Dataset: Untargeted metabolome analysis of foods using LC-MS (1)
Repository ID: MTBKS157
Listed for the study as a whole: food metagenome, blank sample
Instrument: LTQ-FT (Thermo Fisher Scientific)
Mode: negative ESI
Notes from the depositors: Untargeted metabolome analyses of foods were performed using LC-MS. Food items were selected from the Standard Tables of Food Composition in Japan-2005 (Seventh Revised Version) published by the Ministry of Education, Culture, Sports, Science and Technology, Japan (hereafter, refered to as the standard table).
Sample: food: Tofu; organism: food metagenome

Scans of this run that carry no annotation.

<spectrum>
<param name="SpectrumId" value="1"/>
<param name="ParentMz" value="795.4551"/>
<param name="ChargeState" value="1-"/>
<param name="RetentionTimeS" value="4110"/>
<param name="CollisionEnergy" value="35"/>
<MZ>615.406 457.469 525.572 437.473 553.477 497.357 633.486 751.553 597.537 571.511 499.549 733.543 337.024 555.419 407.382 479.447 409.372 527.696 483.528 329.193 467.441 495.249 535.701 477.232</MZ>
<height>100 32 21 14 9 7 6 5 5 5 4 4 3 3 3 2 2 2 2 2 2 2 1 1</height>
</spectrum>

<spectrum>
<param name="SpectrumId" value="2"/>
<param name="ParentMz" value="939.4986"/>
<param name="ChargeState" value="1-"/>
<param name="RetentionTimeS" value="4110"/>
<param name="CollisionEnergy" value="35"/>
<MZ>921.531 877.569 731.559 613.570 523.449 455.535 595.389 793.604 435.447 407.344 551.404 495.321 465.270 749.619 569.505 895.185 453.257 423.316 401.421 775.616 434.827 525.339 495.953 665.344 631.771 903.373 459.458 631.085</MZ>
<height>100 59 52 40 39 32 20 15 12 8 7 5 5 5 4 2 2 2 2 2 2 2 2 2 1 1 1 1</height>
</spectrum>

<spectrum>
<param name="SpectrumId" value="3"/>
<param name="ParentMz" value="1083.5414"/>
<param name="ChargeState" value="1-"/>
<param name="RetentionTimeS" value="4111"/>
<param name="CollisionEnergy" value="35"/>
<MZ>983.570 1065.458 651.576 921.546 741.559 723.416 895.467 733.349 583.548 957.481 759.481 1041.460 751.683 563.479 653.443 903.447 1021.402 457.475 877.791 633.319 679.242 941.834 939.827 733.954 785.402 553.395 965.922 481.046</MZ>
<height>100 42 39 30 27 25 20 14 12 11 7 5 5 5 5 5 4 4 3 3 2 2 2 2 2 1 1 1</height>
</spectrum>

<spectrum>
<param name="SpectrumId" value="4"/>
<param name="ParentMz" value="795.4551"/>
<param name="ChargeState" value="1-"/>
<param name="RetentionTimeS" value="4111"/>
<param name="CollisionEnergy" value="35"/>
<MZ>615.462 616.530 457.403 525.541 437.490 526.467 633.415 438.507 497.536 634.465 553.455 751.569 597.261 733.404 554.518 426.411 469.494 499.766 455.463 536.477 337.209 555.338 409.490 425.659 765.631 278.940 527.564 391.378</MZ>
<height>100 71 37 34 27 23 13 12 10 9 8 6 5 5 5 5 4 4 3 3 3 3 3 2 2 2 2 2</height>
</spectrum>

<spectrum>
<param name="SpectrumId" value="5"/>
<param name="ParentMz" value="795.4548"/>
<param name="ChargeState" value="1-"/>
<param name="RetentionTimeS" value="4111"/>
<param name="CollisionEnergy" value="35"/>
<MZ>615.481 457.436 525.478 437.507 553.347 497.654 633.496 571.448 751.442 337.136 455.419 425.524 499.562 458.140 535.166 319.289 597.717 278.930 407.359 441.744 479.718 733.836 509.312 521.356 543.349 469.474</MZ>
<height>100 33 23 22 12 7 7 7 7 5 4 4 3 3 3 2 2 2 2 2 1 1 1 1 1 1</height>
</spectrum>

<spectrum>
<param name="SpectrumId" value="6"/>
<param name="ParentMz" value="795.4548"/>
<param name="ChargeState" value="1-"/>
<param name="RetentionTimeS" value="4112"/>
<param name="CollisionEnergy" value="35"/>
<MZ>615.424 616.581 457.473 437.523 525.480 633.373 438.474 526.558 751.578 553.592 425.513 634.234 455.485 409.445 469.416 527.391 733.637 571.380 572.609 498.660 336.983 597.435 375.404 257.090 497.875 452.540 598.290 426.262</MZ>
<height>100 35 26 25 20 11 11 10 8 7 6 5 4 4 3 3 3 3 3 2 2 2 2 2 2 2 2 2</height>
</spectrum>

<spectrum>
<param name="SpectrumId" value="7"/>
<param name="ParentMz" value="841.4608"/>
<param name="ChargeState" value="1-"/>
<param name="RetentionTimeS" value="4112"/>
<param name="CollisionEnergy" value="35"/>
<MZ>687.369 621.693 797.446 761.991 795.329</MZ>
<height>100 78 62 25 25</height>
</spectrum>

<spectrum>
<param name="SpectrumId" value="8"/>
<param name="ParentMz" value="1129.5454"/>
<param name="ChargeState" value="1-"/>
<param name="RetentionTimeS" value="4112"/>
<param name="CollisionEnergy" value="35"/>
<MZ>1113.472 1112.038 1032.471 1095.519 1039.538</MZ>
<height>100 80 26 23 14</height>
</spectrum>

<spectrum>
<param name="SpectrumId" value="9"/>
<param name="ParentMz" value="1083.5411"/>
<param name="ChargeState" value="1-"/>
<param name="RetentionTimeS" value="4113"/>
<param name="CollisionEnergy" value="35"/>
<MZ>651.544 983.525 984.503 1065.578 723.336 741.462 895.652 652.613 921.439 742.572 1066.601 733.504 922.489 896.544 724.431 734.664 957.630 958.529 583.447 563.566 481.224 904.593 584.521 759.618 1041.543 940.466 1042.568 860.661</MZ>
<height>100 96 92 75 62 43 42 42 41 37 36 29 28 23 20 15 13 13 12 11 6 6 6 5 5 5 4 4</height>
</spectrum>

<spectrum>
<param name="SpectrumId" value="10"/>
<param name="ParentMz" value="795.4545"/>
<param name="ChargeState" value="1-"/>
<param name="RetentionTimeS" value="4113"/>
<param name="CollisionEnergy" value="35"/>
<MZ>615.458 457.472 616.566 437.416 525.526 633.527 438.353 458.337 526.518 318.982 634.401 553.385 733.608 409.398 554.565 571.313 535.193 467.673 425.513 751.585 500.175 752.568 337.137 497.325 394.476 597.396 499.507 734.470</MZ>
<height>100 43 39 29 27 12 12 12 10 10 8 6 6 5 5 3 3 3 3 3 3 3 3 2 2 2 2 2</height>
</spectrum>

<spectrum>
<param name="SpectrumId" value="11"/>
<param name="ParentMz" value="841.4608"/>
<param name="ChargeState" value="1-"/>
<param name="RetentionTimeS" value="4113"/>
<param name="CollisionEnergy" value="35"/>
<MZ>797.278 502.094 702.847 653.223 765.762 413.335 779.806 799.687</MZ>
<height>100 98 55 30 26 24 21 14</height>
</spectrum>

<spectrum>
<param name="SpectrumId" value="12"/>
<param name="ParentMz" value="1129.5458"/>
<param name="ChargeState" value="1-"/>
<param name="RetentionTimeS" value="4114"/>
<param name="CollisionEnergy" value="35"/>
<MZ>1111.930 795.307 1005.589 1041.572 1113.478 1067.480</MZ>
<height>100 26 20 18 9 5</height>
</spectrum>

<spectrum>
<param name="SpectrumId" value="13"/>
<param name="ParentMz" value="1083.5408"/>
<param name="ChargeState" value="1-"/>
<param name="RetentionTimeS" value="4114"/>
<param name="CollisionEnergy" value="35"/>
<MZ>983.527 651.520 984.684 1065.357 723.403 895.517 741.464 921.643 652.632 1066.634 733.522 742.536 922.665 724.504 1065.987 896.503 957.532 969.577 1041.639 563.475 751.523 583.616 958.673 1021.477 1042.567 759.533 734.500 903.526</MZ>
<height>100 92 91 62 48 45 42 40 37 34 28 23 23 19 16 16 15 13 13 13 12 11 11 10 10 10 10 8</height>
</spectrum>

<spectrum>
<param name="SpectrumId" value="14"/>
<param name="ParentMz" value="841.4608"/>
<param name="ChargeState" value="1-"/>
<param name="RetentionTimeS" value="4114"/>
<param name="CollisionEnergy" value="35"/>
<MZ>650.652 484.238 241.299 593.291 652.984</MZ>
<height>100 94 94 76 30</height>
</spectrum>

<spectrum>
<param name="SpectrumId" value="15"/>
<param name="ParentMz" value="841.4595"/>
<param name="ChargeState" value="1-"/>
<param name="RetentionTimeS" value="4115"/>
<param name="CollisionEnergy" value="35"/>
<MZ>823.909 501.628 331.251</MZ>
<height>100 91 69</height>
</spectrum>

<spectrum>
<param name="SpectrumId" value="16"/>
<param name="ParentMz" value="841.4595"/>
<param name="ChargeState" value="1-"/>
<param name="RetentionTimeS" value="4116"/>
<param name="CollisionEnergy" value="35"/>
<MZ>678.423 820.746</MZ>
<height>100 46</height>
</spectrum>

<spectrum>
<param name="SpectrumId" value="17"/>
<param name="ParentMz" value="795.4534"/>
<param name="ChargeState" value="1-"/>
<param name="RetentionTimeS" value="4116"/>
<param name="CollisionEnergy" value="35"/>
<MZ>616.449 458.413 617.534 615.536 457.372 526.516 437.429 438.521 280.310 554.285 635.765 634.340 459.343 456.384 425.829 527.471 752.600 766.629 599.681 497.749 555.423 500.308 525.534 572.512 337.407 409.002 483.388 634.953</MZ>
<height>100 34 33 28 18 17 15 12 8 7 7 6 6 5 5 5 4 4 4 4 4 3 3 3 2 2 2 2</height>
</spectrum>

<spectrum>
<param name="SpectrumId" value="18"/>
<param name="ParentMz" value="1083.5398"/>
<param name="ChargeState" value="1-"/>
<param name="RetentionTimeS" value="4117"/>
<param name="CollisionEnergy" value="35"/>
<MZ>983.518 984.519 651.586 652.532 1065.420 1066.536 723.356 741.426 921.499 922.474 895.534 896.592 583.373 742.573 1041.542 957.586 958.757 733.583 724.374 734.360 584.543 457.412 759.673 563.506 1042.490 552.688 551.615 1021.717</MZ>
<height>100 77 72 41 40 39 35 35 32 23 22 18 16 13 11 10 10 10 9 9 7 7 7 6 6 6 6 5</height>
</spectrum>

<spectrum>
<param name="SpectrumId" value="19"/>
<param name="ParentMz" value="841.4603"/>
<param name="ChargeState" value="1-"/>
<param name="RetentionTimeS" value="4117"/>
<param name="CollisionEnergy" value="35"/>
<MZ>675.476 696.579</MZ>
<height>100 29</height>
</spectrum>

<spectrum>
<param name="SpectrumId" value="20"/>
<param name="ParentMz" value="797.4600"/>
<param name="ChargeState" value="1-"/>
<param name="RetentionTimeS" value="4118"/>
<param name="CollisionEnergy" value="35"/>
<MZ>616.527 615.577 526.353 617.620 458.476 459.544 634.557 457.422 438.537 437.380 554.472 527.570 572.279 480.399 598.623 498.421 410.217 376.427 508.521 752.588 439.487 481.423 635.792 337.108 529.649 599.378 536.628 231.103</MZ>
<height>100 28 26 25 24 11 11 9 9 8 8 7 7 6 5 5 4 4 4 3 3 3 3 3 2 2 2 2</height>
</spectrum>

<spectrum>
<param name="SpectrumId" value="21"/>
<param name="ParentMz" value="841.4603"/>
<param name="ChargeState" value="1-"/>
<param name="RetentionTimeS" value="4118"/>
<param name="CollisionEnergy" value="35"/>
<MZ>409.488 801.334 284.689</MZ>
<height>100 71 41</height>
</spectrum>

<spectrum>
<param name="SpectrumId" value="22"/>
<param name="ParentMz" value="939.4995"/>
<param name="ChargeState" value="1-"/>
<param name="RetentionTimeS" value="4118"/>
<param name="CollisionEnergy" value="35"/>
<MZ>921.460 922.489 613.471 877.467 878.601 523.456 731.470 732.420 614.395 455.384 524.485 793.534 595.373 435.468 456.433 794.618 596.495 749.573 407.446 436.418 750.501 408.483 465.286 631.471 775.712 776.648 551.477 453.368</MZ>
<height>100 95 64 62 48 47 43 43 40 37 31 22 20 19 17 16 14 14 12 10 9 6 6 5 5 5 4 4</height>
</spectrum>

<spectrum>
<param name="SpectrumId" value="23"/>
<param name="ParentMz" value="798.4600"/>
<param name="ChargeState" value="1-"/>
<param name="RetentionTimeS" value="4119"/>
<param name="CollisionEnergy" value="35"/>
<MZ>617.515 616.426 527.578 459.467 618.571 457.423 635.554 526.477 458.377 753.593 439.402 615.432 437.292 555.541 554.159 525.597 499.488 634.549 498.596 528.526 409.166 410.720 469.341 573.558 536.332 735.636 321.065 597.389</MZ>
<height>100 40 20 18 18 15 13 13 12 10 10 9 9 7 7 7 6 6 5 4 3 3 3 2 2 2 2 2</height>
</spectrum>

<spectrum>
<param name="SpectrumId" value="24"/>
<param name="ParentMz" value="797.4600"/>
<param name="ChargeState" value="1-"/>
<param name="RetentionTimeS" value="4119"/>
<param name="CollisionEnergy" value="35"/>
<MZ>616.473 526.270 615.599 458.518 617.576 438.414 437.399 634.527 527.395 457.688 554.500 752.614 410.186 454.916 278.950 480.587 635.706 470.223 528.170 395.297 408.392 536.509 418.154 424.222 571.669 426.433 319.046 508.358</MZ>
<height>100 32 32 29 26 25 16 13 11 9 7 6 5 5 5 5 4 3 3 3 3 3 2 2 2 2 2 2</height>
</spectrum>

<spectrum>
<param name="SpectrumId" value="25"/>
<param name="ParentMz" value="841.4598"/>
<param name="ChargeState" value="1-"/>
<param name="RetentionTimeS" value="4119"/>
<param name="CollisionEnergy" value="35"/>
<MZ>828.075 350.278</MZ>
<height>100 22</height>
</spectrum>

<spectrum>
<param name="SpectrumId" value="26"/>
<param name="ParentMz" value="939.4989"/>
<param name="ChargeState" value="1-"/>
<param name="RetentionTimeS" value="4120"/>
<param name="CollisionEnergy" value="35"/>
<MZ>921.465 922.476 877.502 613.469 878.503 731.474 523.496 614.466 732.531 455.435 524.615 595.378 794.591 435.462 793.485 456.465 436.435 596.457 407.422 749.427 551.448 391.471 776.576 775.627 408.403 552.370 750.533 465.331</MZ>
<height>100 77 63 57 53 49 47 32 32 32 23 20 19 19 17 12 9 9 9 8 8 7 6 6 6 5 5 5</height>
</spectrum>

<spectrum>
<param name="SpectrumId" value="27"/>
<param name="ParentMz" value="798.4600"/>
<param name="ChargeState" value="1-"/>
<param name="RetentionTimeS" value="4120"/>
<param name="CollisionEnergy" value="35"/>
<MZ>617.498 616.731 618.518 527.544 458.501 615.442 459.502 635.594 498.364 525.662 438.459 439.459 528.495 460.458 634.490 553.850 457.399 636.401 556.126 338.277 409.173 479.267 753.525 411.477 555.357 425.508 526.419 735.409</MZ>
<height>100 41 36 28 17 16 13 12 9 9 9 9 9 8 8 7 7 7 6 6 5 5 5 5 4 4 3 3</height>
</spectrum>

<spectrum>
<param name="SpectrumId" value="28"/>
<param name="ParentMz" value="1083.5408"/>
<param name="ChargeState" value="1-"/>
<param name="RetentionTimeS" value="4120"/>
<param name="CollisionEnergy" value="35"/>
<MZ>984.619 652.579 1066.415 985.633 742.469 651.515 922.576 896.469 724.447 1067.562 723.690 955.476 923.604 958.504 734.538 653.575 921.788 584.555 741.545 1042.468 733.615 897.670 743.389 983.478 1043.719 725.471 895.765 583.518</MZ>
<height>100 58 56 53 36 34 27 22 21 20 19 18 18 17 17 16 11 10 9 9 8 8 7 7 7 6 6 6</height>
</spectrum>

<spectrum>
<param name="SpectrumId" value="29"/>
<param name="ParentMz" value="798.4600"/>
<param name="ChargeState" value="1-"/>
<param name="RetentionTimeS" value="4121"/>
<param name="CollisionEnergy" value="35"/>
<MZ>617.480 616.517 527.598 459.424 438.468 618.567 615.498 526.570 437.409 635.466 457.422 555.472 554.379 573.566 634.639 753.609 636.485 598.909 525.614 735.523 528.681 508.656 408.348 497.396 319.200 501.212 500.093 460.447</MZ>
<height>100 25 18 16 16 13 11 10 8 7 7 6 5 4 4 3 3 3 3 2 2 2 2 2 2 2 2 2</height>
</spectrum>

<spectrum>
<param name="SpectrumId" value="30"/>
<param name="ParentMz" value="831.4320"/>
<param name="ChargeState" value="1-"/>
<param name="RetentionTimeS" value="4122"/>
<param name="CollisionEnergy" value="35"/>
<MZ>770.440 811.038 811.935 796.396</MZ>
<height>100 69 57 36</height>
</spectrum>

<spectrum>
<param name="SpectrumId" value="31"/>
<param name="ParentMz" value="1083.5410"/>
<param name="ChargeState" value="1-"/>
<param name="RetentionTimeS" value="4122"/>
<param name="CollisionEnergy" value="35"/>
<MZ>984.652 652.499 1066.432 985.666 742.487 724.349 922.349 955.567 1067.558 896.510 983.992 958.619 651.494 723.469 1042.600 653.564 923.502 734.545 897.517 725.281 741.422 743.576 733.622 584.517 1022.642 760.617 904.591 895.449</MZ>
<height>100 66 56 47 36 34 33 30 27 27 18 18 17 14 14 13 13 11 10 10 10 9 8 7 6 6 5 5</height>
</spectrum>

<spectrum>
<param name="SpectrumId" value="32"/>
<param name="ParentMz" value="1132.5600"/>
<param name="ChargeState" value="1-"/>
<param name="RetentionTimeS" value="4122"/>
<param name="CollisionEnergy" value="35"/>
<MZ>1112.034 1032.457 372.118 1115.381 850.729 1040.585 1112.857 1092.133 1069.474 700.726 791.441 988.552 528.986 547.869 723.332 795.418</MZ>
<height>100 34 28 19 17 15 15 12 11 10 8 6 6 5 4 4</height>
</spectrum>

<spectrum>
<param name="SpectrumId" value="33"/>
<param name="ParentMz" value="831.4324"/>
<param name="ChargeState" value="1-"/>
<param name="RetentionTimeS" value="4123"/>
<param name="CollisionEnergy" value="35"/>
<MZ>656.536</MZ>
<height>100</height>
</spectrum>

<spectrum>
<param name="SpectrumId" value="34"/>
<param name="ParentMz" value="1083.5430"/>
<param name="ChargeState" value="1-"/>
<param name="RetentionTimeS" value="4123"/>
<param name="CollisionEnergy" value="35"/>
<MZ>652.590 984.677 1066.515 985.672 724.371 742.536 955.489 1067.530 922.489 896.485 983.984 651.408 958.528 653.578 734.531 741.817 923.640 723.342 743.575 895.579 1042.464 735.562 959.508 725.536 733.486 1043.687 921.495 897.619</MZ>
<height>100 90 89 70 58 53 52 48 46 43 40 29 29 24 23 23 21 17 17 13 12 12 11 11 11 10 10 10</height>
</spectrum>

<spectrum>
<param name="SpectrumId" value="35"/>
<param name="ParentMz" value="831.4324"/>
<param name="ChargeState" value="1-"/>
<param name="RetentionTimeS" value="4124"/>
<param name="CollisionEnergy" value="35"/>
<MZ>811.996 405.072 787.367 294.139</MZ>
<height>100 75 68 43</height>
</spectrum>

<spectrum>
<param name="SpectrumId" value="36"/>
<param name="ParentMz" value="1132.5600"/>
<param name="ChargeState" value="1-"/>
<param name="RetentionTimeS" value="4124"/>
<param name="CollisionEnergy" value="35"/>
<MZ>1112.027 1032.937 819.297 1092.211 850.442 500.182 1042.642 920.050 1113.072 808.779</MZ>
<height>100 31 21 12 12 12 10 9 8 7</height>
</spectrum>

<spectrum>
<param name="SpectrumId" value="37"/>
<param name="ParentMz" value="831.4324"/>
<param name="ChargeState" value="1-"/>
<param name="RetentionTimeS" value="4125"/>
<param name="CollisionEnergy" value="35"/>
<MZ>653.602 293.286 671.489</MZ>
<height>100 33 18</height>
</spectrum>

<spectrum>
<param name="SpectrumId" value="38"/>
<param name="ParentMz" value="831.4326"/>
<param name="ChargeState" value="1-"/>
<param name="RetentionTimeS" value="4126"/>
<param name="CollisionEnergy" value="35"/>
<MZ>812.704 518.484 403.472 787.561 794.523</MZ>
<height>100 97 70 34 30</height>
</spectrum>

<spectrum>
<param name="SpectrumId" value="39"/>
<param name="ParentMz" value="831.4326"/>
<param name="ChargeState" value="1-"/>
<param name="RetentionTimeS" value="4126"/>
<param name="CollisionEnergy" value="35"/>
<MZ>811.997</MZ>
<height>100</height>
</spectrum>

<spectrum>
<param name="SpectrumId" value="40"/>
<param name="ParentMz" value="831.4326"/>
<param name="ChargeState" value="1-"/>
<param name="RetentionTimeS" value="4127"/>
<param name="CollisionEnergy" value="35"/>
<MZ>653.385 633.449 713.350 671.476</MZ>
<height>100 56 44 27</height>
</spectrum>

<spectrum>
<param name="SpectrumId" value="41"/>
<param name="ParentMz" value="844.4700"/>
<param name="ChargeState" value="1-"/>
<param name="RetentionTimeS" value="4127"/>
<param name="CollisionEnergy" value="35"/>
<MZ>823.794 594.199</MZ>
<height>100 76</height>
</spectrum>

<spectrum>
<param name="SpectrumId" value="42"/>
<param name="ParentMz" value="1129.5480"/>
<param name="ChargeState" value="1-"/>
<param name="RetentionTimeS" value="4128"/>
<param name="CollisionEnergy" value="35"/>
<MZ>795.822 787.553 966.348</MZ>
<height>100 73 29</height>
</spectrum>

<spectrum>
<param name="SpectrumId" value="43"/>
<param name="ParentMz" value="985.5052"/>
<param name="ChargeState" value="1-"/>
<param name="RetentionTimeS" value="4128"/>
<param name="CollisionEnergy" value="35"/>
<MZ>569.551 967.502 481.344 965.987 881.552 795.469 923.556 659.429 501.340 615.983 965.094 641.246 483.376 616.899 527.786 924.549 519.495 839.633 787.970 821.460 489.330 401.221 499.186 822.802 953.648 393.300</MZ>
<height>100 78 57 49 46 36 28 26 25 22 20 19 16 16 15 15 14 13 11 11 9 9 9 8 7 5</height>
</spectrum>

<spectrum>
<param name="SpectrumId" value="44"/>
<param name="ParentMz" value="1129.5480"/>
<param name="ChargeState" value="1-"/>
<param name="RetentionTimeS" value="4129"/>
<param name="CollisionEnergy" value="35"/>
<MZ>990.642 382.556 919.344 795.825</MZ>
<height>100 91 84 77</height>
</spectrum>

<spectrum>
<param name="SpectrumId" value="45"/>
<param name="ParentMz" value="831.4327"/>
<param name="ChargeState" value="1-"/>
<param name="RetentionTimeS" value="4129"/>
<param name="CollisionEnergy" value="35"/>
<MZ>795.759 461.498 235.266 710.717</MZ>
<height>100 52 21 17</height>
</spectrum>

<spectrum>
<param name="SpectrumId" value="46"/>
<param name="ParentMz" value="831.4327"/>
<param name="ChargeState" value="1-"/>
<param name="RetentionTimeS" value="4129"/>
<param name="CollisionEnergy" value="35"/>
<MZ>653.406 732.037 671.367 713.598 333.179 772.509</MZ>
<height>100 9 6 4 4 2</height>
</spectrum>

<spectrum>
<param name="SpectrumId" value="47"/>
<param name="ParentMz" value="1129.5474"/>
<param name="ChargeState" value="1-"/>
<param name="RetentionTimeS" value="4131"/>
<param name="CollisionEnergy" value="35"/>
<MZ>1009.335</MZ>
<height>100</height>
</spectrum>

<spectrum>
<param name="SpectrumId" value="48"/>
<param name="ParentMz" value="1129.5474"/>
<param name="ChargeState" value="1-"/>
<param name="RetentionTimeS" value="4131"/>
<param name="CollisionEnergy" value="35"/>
<MZ>1052.524 796.404 943.280 991.408 1112.314 994.323 1086.196 842.558 795.526 817.509 850.710 964.178</MZ>
<height>100 45 42 36 32 29 29 26 24 20 17 16</height>
</spectrum>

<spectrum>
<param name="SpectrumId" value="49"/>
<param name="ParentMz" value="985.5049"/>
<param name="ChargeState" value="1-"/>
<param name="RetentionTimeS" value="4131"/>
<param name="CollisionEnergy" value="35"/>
<MZ>968.509 923.273 881.481 950.495 863.582 760.047 689.489 735.285 896.845 502.566 882.651 440.690 702.420 967.050 451.913 796.415 570.421 926.602 942.357</MZ>
<height>100 85 80 59 49 29 26 23 22 20 19 15 15 14 13 13 12 10 10</height>
</spectrum>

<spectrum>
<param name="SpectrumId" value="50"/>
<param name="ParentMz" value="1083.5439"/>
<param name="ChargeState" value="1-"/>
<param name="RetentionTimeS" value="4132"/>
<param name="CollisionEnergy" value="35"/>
<MZ>983.563 651.562 1065.393 921.402 895.504 741.334 723.229 969.656 733.419 957.556 583.527 941.714 1041.565 563.485 751.500 903.412 759.633 481.309 1039.238 1021.360 913.609 741.971 581.603 457.238 653.579 984.495 958.890 1039.860</MZ>
<height>100 64 53 41 31 28 28 25 13 10 8 8 7 6 6 5 5 4 4 4 3 3 3 3 2 2 2 2</height>
</spectrum>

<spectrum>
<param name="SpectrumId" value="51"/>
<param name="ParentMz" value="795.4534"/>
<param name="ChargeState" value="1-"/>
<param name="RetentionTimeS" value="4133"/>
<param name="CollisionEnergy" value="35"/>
<MZ>615.497 457.455 437.493 525.591 633.684 553.525 337.210 499.567 751.643 497.463 571.528 319.075 465.333 539.798 493.230 507.413</MZ>
<height>100 36 24 21 8 6 6 3 3 3 3 2 1 1 1 1</height>
</spectrum>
